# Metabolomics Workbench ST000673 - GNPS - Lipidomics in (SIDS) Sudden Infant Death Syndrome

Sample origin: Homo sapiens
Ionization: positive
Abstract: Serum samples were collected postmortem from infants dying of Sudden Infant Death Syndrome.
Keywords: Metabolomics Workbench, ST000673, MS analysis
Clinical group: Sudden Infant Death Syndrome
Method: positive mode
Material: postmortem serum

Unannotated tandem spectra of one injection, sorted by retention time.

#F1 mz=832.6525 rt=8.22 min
# 25-100%
184.0734, 385.2730, 448.3553, 649.5134, 691.5972, 773.5059, 774.6349
# 5-25%
185.0759, 630.6271, 803.1203, 813.6725, 814.6962, 823.6755, 827.6987
# 0-5%
350.3816, 363.3611, 797.6518, 814.6116

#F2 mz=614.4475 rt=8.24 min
# 25-100%
614.4433
# 5-25%
429.2306, 597.5283
# 0-5%
103.0329, 131.0694, 133.0820, 177.1137, 235.1131, 267.0008, 281.0024, 313.2720, 323.1590, 555.1683, 563.3542, 579.3927, 597.4592

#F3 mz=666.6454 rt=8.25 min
# 25-100%
342.3097, 631.5546, 648.6320, 649.5609
# 5-25%
59.0637, 264.2696, 289.2526, 290.2565, 311.2852, 341.3054, 343.3123, 363.2996, 364.2910, 365.2957, 369.2992, 369.3372, 393.2994, 630.6279

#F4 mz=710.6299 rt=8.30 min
# 25-100%
710.6240
# 5-25%
74.0975
# 0-5%
100.1121, 165.0859, 405.3037, 406.2953, 426.3921, 515.4072, 516.4093, 538.3950, 675.6064, 675.6724, 692.6320

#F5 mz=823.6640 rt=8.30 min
# 25-100%
823.6593
# 5-25%
640.5957, 764.5866

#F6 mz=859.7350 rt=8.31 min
# 25-100%
801.6799
# 5-25%
184.0718, 859.7229
# 0-5%
640.5960, 758.5710

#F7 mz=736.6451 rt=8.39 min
# 25-100%
736.6376
# 5-25%
74.0989
# 0-5%
88.1141, 100.1129, 179.0032, 184.0741, 185.0764, 369.3555, 431.2827, 631.6212, 676.4885, 683.5286, 701.5746, 701.6609, 719.5687, 719.6005, 719.7166

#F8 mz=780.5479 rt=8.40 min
# 25-100%
780.5444
# 5-25%
597.4849, 721.4723
# 0-5%
118.1217, 146.9817, 184.0721, 361.2735, 389.3038, 420.3244, 465.3951, 481.3842, 575.5016, 591.5008, 619.5184, 720.5777, 721.5306, 745.6132, 763.6381

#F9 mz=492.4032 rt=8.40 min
# 25-100%
102.1283, 363.1697, 475.2934, 492.4105
# 5-25%
100.1161, 251.0518, 307.1109, 419.2291
# 0-5%
74.0961, 88.1107, 101.1023, 101.1142, 149.0250, 325.2097, 363.1925, 397.0790, 419.3818

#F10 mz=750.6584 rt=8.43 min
# 25-100%
88.1139
# 5-25%
102.1283, 264.2644, 491.4048, 630.6116, 631.6169, 631.6298, 633.6263, 648.6328, 649.6187
# 0-5%
88.0754, 103.0874, 184.0689, 282.2773, 434.3273, 632.6185, 651.6407, 748.2402

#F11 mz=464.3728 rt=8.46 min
# 25-100%
74.0978, 464.3711
# 5-25%
171.1389, 381.2037, 413.8128, 429.3713, 431.0815, 447.1151
# 0-5%
149.0163, 149.0273, 343.0129, 343.0325, 447.3672

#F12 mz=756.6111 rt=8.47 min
# 25-100%
461.3571, 756.6043
# 5-25%
184.0749, 595.4633
# 0-5%
146.9814, 159.1134, 243.2101, 261.2234, 337.2687, 459.3369, 463.3754, 551.4859, 573.4779, 697.4698, 698.5780, 739.5572, 739.5789, 739.6019

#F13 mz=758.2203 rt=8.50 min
# 25-100%
758.2177
# 5-25%
184.0715, 281.0501, 341.0163, 355.0686, 415.0346, 429.0865, 503.1050
# 0-5%
147.0641, 207.0347, 221.0822, 266.9967, 295.1003, 326.9667, 725.1789, 741.1834

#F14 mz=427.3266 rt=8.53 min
# 25-100%
418.3202, 427.3283
# 5-25%
162.9479
# 0-5%
86.0935, 136.9318, 185.1169, 222.0148, 264.2637, 264.2769, 286.6880, 383.1494

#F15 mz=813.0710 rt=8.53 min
# 25-100%
184.0724
# 5-25%
632.6509, 671.6265, 778.5923, 787.6918, 788.6296, 794.6866, 809.5794, 809.6517, 810.5884
# 0-5%
185.0710, 264.2658, 654.6255, 787.6177, 788.6102, 788.6688, 795.5728, 809.5605

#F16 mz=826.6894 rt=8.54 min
# 25-100%
184.0732, 778.6049, 815.6964
# 5-25%
654.6132, 808.6973, 816.6971
# 0-5%
646.6447, 767.6091, 779.6064

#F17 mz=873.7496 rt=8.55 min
# 25-100%
815.6965
# 5-25%
184.0731, 873.7484

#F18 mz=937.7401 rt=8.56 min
# 25-100%
879.6945, 937.7372
# 5-25%
184.0732, 850.6658
# 0-5%
59.0635, 185.0765, 837.6827, 839.6901, 855.6735, 877.6431, 878.6810, 878.7206

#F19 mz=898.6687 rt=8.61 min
# 25-100%
838.6789, 898.6624
# 5-25%
839.5888
# 0-5%
197.0804, 655.6183, 715.5942, 779.6092, 811.6010, 837.6801, 840.6760, 863.6900

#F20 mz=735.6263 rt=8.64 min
# 25-100%
264.2676, 618.6144, 636.6259
# 5-25%
184.0742, 600.6053, 610.2506, 617.1709
# 0-5%
59.0630, 185.0734, 282.2794, 588.6050, 617.1967, 718.5228

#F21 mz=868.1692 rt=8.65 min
# 25-100%
778.6057, 837.6750, 838.6823, 868.1687
# 5-25%
184.0743, 779.5989, 809.5868, 810.5747, 810.5997, 810.6310, 835.6628, 838.1485, 838.1920, 839.5855, 839.6743, 840.6942
# 0-5%
654.6188, 776.5800

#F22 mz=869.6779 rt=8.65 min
# 25-100%
869.6727
# 5-25%
184.0734, 809.6493, 811.6003, 837.6761, 838.6801, 841.6027
# 0-5%
185.0766, 654.6155, 778.6099, 782.5637, 782.5947, 786.6017, 809.6213, 810.5700, 813.5876, 839.6769, 842.5999

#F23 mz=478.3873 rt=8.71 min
# 25-100%
88.1136, 427.8277, 478.3905
# 5-25%
427.3223
# 0-5%
264.2706, 418.8220

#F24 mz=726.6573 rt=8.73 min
# 25-100%
88.1136
# 5-25%
59.0644, 88.0786, 667.4787, 685.4456, 709.5884
# 0-5%
369.3519, 543.4931, 668.6190

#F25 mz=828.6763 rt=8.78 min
# 25-100%
828.6824
# 5-25%
184.0729
# 0-5%
88.1130, 185.0759, 467.3703, 645.4843, 769.4686, 816.6946, 817.7098, 818.7224

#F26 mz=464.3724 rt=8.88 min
# 25-100%
74.0982, 464.3758
# 5-25%
88.1116, 171.1405, 342.9928, 381.2197, 413.8208, 429.3636, 431.0865, 434.3283, 447.1241, 447.3606
# 0-5%
73.0516, 223.0670, 343.0106, 425.3197, 447.0989

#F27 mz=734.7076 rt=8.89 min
# 25-100%
437.3610, 463.3772, 573.4832, 734.7094
# 5-25%
184.0737, 435.3510, 439.3773, 465.3938, 491.4104, 545.4550, 601.5236, 633.6354, 717.5968
# 0-5%
263.2347, 489.4028, 632.6288, 699.5906, 732.2742

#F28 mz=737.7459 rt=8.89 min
# 25-100%
88.1135, 632.6323, 737.7459
# 5-25%
264.2687, 650.6414
# 0-5%
282.2771, 614.6217

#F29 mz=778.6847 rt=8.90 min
# 25-100%
473.3284, 743.6178
# 5-25%
88.1136, 129.1024, 221.0491, 237.0432, 461.2924, 491.3376, 575.4958, 672.6326, 725.6008, 760.6360, 761.6347
# 0-5%
387.2903, 467.4081, 489.3295, 507.3339, 672.5975

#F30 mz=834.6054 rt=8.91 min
# 25-100%
184.0740, 281.0482, 355.0658, 356.0695, 357.0653, 489.3916, 645.4807
# 5-25%
221.0835, 266.9973, 539.4050, 623.4918, 651.5348, 672.6329, 673.6436, 775.5165, 775.5699, 791.5862, 817.6338

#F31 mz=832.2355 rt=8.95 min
# 25-100%
832.2379
# 5-25%
281.0521, 355.0703
# 0-5%
147.0653, 184.0728, 207.0331, 221.0849, 266.9995, 295.1056, 341.0178, 369.3526, 415.0382, 429.0874, 503.1055, 577.1241, 649.5069, 759.5692, 773.5131

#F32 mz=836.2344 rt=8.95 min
# 25-100%
836.2379
# 5-25%
652.6005, 653.5997, 776.5940, 777.5915, 834.6375
# 0-5%
184.0754, 185.0739, 221.0851, 281.0539, 283.0478, 355.0779, 356.0748, 357.0660, 358.0663, 359.0629, 763.6316, 834.6002

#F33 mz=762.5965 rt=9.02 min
# 25-100%
184.0724, 462.3630, 463.3716, 464.3800, 465.3838, 466.3935, 467.3991, 600.5027, 601.5070, 745.6205
# 5-25%
461.3613, 599.5014, 727.6119
# 0-5%
127.1108, 261.2194, 263.2332, 264.2405, 573.4792

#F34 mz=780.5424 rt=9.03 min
# 25-100%
780.5452
# 5-25%
597.4821, 721.4741
# 0-5%
146.9823, 184.0730, 222.0509, 223.0432, 463.2740, 465.3969, 475.3300, 481.3924, 575.5034, 727.6129, 744.4744, 745.6206, 763.6415, 765.5766, 765.6165

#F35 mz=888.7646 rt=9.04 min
# 25-100%
853.7242, 888.7553
# 5-25%
571.4669, 573.4832, 575.5011, 597.4875, 787.6053, 815.6977
# 0-5%
184.0715, 261.2185, 590.4861, 591.4865, 599.4958, 601.5218, 801.6680, 801.6982, 829.5934, 835.7180

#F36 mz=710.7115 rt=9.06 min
# 25-100%
710.7094
# 5-25%
59.0638, 411.3464, 493.4255, 521.4555
# 0-5%
88.1135, 155.1433, 265.2528, 439.3760, 465.3904, 549.4879, 603.5353, 629.6323, 647.6464, 652.6618, 665.6610, 692.6300, 693.5989

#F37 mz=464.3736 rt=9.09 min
# 25-100%
74.0977, 464.3737
# 5-25%
102.1290, 341.0117, 429.3664, 431.0911, 431.1071, 447.1167, 447.3508
# 0-5%
127.0853, 165.0384, 171.1463, 404.8024

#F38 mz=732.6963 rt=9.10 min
# 25-100%
732.6929
# 5-25%
88.1131, 184.0726, 370.3542
# 0-5%
89.0609, 133.0869, 135.1185, 147.1217, 185.0763, 369.3538, 371.3572, 441.2594, 547.3282, 697.5773, 714.5939, 714.6279, 715.5167, 715.6641

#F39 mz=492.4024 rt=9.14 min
# 25-100%
102.1291, 492.4024
# 5-25%
307.1102, 363.1710, 475.2927
# 0-5%
101.1054, 251.0494, 411.0913, 419.2216, 419.2371, 441.8261

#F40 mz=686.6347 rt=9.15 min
# 25-100%
686.6272
# 5-25%
369.3482, 384.3167, 496.4395, 497.4456, 651.6024
# 0-5%
357.2868, 370.3498, 383.3123, 385.3188, 387.3586, 391.2813, 411.3399, 412.3468, 413.3600, 468.4114, 469.4110, 525.4699

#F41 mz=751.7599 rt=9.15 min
# 25-100%
59.0633, 88.1129, 751.7574
# 5-25%
492.4025, 494.4062, 652.6607, 734.4975, 749.2448

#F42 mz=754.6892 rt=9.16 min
# 25-100%
754.6896
# 5-25%
88.1132
# 0-5%
89.1171, 184.0728, 364.2534, 369.3448, 551.5142, 696.6639, 719.6154, 719.6589, 752.1870

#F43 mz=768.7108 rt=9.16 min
# 25-100%
184.0708, 768.7079
# 5-25%
88.1133, 89.1177, 102.1283, 310.3065, 341.3017, 579.5266, 627.5178, 627.5444, 683.6068, 683.6401, 709.5165, 750.7081
# 0-5%
74.0977, 100.1063, 511.3735, 653.5463

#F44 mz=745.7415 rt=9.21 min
# 25-100%
88.1138, 745.7363
# 0-5%
88.0777, 184.0740, 463.3890

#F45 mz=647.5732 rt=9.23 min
# 25-100%
647.5738
# 5-25%
279.2318, 369.3495
# 0-5%
147.1200, 175.1473, 215.1796, 235.0441, 243.2083, 259.2469, 359.2894, 367.3361, 371.2906, 371.3068, 439.3485, 441.2866, 463.4406, 535.4468, 645.5158

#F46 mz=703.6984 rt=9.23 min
# 25-100%
184.0722, 703.6915
# 0-5%
640.6334, 685.5518

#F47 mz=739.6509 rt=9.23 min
# 25-100%
739.6489
# 5-25%
440.3781, 441.3835, 442.3875, 464.3782, 465.3820, 466.3889, 577.5110, 578.5092
# 0-5%
439.3727, 463.3768, 494.4229, 549.4767, 550.4808, 576.5023, 680.6157, 681.6178, 722.6266

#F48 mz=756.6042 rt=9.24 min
# 25-100%
696.5847, 756.6040
# 5-25%
337.2414
# 0-5%
100.1138, 184.0707, 360.3492, 397.2939, 416.3127, 636.5370, 697.4603

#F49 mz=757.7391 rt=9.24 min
# 25-100%
100.1132, 757.7435
# 5-25%
697.5887
# 0-5%
83.0867, 184.0711, 337.2397, 338.2470, 696.5885

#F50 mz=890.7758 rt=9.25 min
# 25-100%
855.7396, 890.7734
# 5-25%
261.2206, 573.4823, 575.5010, 577.5142, 591.4933, 599.4999, 601.5153, 603.5314, 837.7299, 873.7481
# 0-5%
243.2114, 576.5017, 590.4828, 592.5025, 593.5031, 617.5064

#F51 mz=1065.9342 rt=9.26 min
# 25-100%
391.2819, 640.6260, 1065.9314
# 5-25%
149.0231, 279.1583, 658.6406, 675.6658, 1048.8842
# 0-5%
167.0362, 261.1515, 360.3500, 392.2878, 408.3118, 767.6262

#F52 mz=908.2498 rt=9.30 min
# 25-100%
908.2529
# 5-25%
355.0691, 429.0868, 431.0853, 597.4844, 599.4985
# 0-5%
184.0731, 221.0837, 281.0517, 283.0479, 341.0186, 342.0178, 343.0159, 356.0686, 357.0671, 430.0871, 611.4717, 891.7041

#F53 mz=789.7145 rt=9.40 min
# 25-100%
489.3918, 490.3949, 491.4078, 492.4104, 493.4230, 494.4265, 599.5005, 600.5042, 602.5189, 772.6498
# 5-25%
184.0721, 261.2204, 546.4565, 601.5171, 754.6390
# 0-5%
262.2238, 466.3949, 628.5327

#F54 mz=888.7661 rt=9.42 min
# 25-100%
543.4391, 589.4786, 615.4922, 871.7322
# 5-25%
277.2155, 567.4379, 575.5008, 577.5164, 591.4931, 601.5161, 603.5328, 647.5012, 649.5172, 787.5967, 853.7227
# 0-5%
591.4355, 617.5118, 830.6953

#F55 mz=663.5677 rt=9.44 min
# 25-100%
295.2248, 369.3508, 663.5634
# 5-25%
277.2151, 495.2595, 551.3281, 607.3878
# 0-5%
147.1142, 161.1314, 175.1484, 179.1405, 243.2089, 259.2404, 576.4200, 589.6197, 646.5876

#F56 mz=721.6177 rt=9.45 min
# 25-100%
721.6171
# 5-25%
580.5314
# 0-5%
59.0625, 184.0730, 313.1411, 392.2781, 439.3795, 451.2132, 465.3853, 465.4065, 549.4857, 579.5305, 606.5446, 686.6669, 703.5834, 703.7182, 704.7205, 719.1537

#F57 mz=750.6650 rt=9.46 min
# 25-100%
750.6546
# 5-25%
88.1135, 451.3752, 493.4230, 561.4848
# 0-5%
229.1805, 339.2900, 449.3647, 453.3943, 463.3752, 465.3895, 467.4112, 477.3944, 491.4068, 563.5058, 578.5866, 589.5175, 733.6313

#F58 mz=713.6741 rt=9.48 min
# 25-100%
439.3763, 440.3802, 552.5020
# 5-25%
412.3519, 524.4747, 551.5027
# 0-5%
383.3144, 384.3157, 411.3497, 467.4070, 468.4103, 496.4434, 523.4696

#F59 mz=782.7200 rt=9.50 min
# 25-100%
184.0735, 782.7097
# 5-25%
88.1138, 599.5003, 723.4985, 747.6198, 765.6986
# 0-5%
59.0638

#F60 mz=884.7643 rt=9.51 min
# 25-100%
884.7570
# 5-25%
88.1139, 573.4851, 575.5012, 625.5174
# 0-5%
88.0770, 184.0730, 339.2928, 563.4668, 577.5126, 601.5159, 611.4650, 695.5761, 797.6235, 849.6863, 867.7003

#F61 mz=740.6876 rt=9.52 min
# 25-100%
439.3769, 440.3799, 441.3845, 465.3913, 466.3966, 467.3990, 578.5190, 579.5237
# 5-25%
551.4951, 577.5157, 723.6390
# 0-5%
127.1113, 468.4094, 469.4135, 494.4271, 495.4354, 550.4868

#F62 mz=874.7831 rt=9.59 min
# 25-100%
102.1290, 874.7803
# 5-25%
787.6046
# 0-5%
60.0832, 100.1130, 101.1104, 184.0739, 786.6001

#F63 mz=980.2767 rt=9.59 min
# 25-100%
963.7245, 980.2762
# 5-25%
281.0490, 429.0849, 503.1004, 655.4980
# 0-5%
207.0342, 221.0842, 291.2329, 295.0919, 341.0155, 347.2582, 355.0663, 400.9864, 796.6421, 895.6953, 898.7000, 963.2402

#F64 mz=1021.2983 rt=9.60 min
# 25-100%
1021.2965
# 5-25%
59.0661, 795.6329, 796.6647, 821.6715, 1002.8542, 1003.8915
# 0-5%
184.0728, 795.6122

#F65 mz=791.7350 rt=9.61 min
# 25-100%
491.4084, 492.4117, 493.4239, 494.4263, 601.5173, 602.5201, 774.6667
# 5-25%
756.6550
# 0-5%
155.1433, 229.1800, 263.2369, 264.2402, 265.2524, 496.4423, 518.4274, 576.5052, 789.1571

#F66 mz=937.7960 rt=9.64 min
# 25-100%
88.1136, 601.5171, 602.5181, 624.5038, 625.5164, 626.5197, 821.6600, 920.7378
# 5-25%
600.5102, 613.4617, 616.4926, 623.5128, 628.5388, 637.4905, 640.5001, 850.6624, 879.6900, 902.7296

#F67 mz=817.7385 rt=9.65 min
# 25-100%
517.4241, 518.4282, 519.4399, 520.4432, 522.4587, 599.5022, 600.5054, 602.5206, 628.5370, 800.6823
# 5-25%
492.4118, 493.4247, 494.4276, 521.4557, 572.4719, 601.5176, 627.5324, 782.6716

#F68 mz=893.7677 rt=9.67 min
# 25-100%
595.4709, 596.4743, 597.4869, 598.4905, 600.5057, 876.7144
# 5-25%
261.2211, 337.2743, 572.4752, 594.4581, 599.5008, 620.5316, 858.7075
# 0-5%
259.2049, 571.4708, 574.4905, 578.5207, 806.5687

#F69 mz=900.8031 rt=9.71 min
# 25-100%
102.1293, 184.0724, 612.8781, 813.6091, 813.6808, 883.7864
# 5-25%
74.0981, 596.7612, 599.4965, 601.5360, 613.8864, 618.5078, 793.5488, 840.6932, 841.5851, 841.6108, 883.6878, 898.6932

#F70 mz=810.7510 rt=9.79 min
# 25-100%
88.1131, 184.0730, 810.7431
# 0-5%
751.5234, 751.5883, 793.7292

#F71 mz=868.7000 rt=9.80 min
# 25-100%
571.4697, 573.4854, 595.4702, 597.4851, 851.7085
# 5-25%
261.2201, 569.4557, 575.4989, 599.4998, 601.5164, 833.6969
# 0-5%
243.2090, 317.2476, 337.2733, 547.4708, 623.4986

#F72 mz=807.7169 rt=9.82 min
# 25-100%
807.7130
# 5-25%
59.0639, 184.0732, 493.4205, 603.5313
# 0-5%
185.0756, 491.4066, 495.4396, 507.4353, 519.4438, 575.5121, 579.5349, 618.5567, 720.5543, 734.5889, 748.5726, 772.7670, 805.1336

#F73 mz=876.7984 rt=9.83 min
# 25-100%
102.1290, 876.7951
# 0-5%
100.1136, 101.1106, 184.0725, 789.6206

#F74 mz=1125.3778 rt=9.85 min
# 25-100%
88.1132, 949.7207
# 5-25%
89.1179, 219.1646, 899.6937, 952.7241, 958.7193
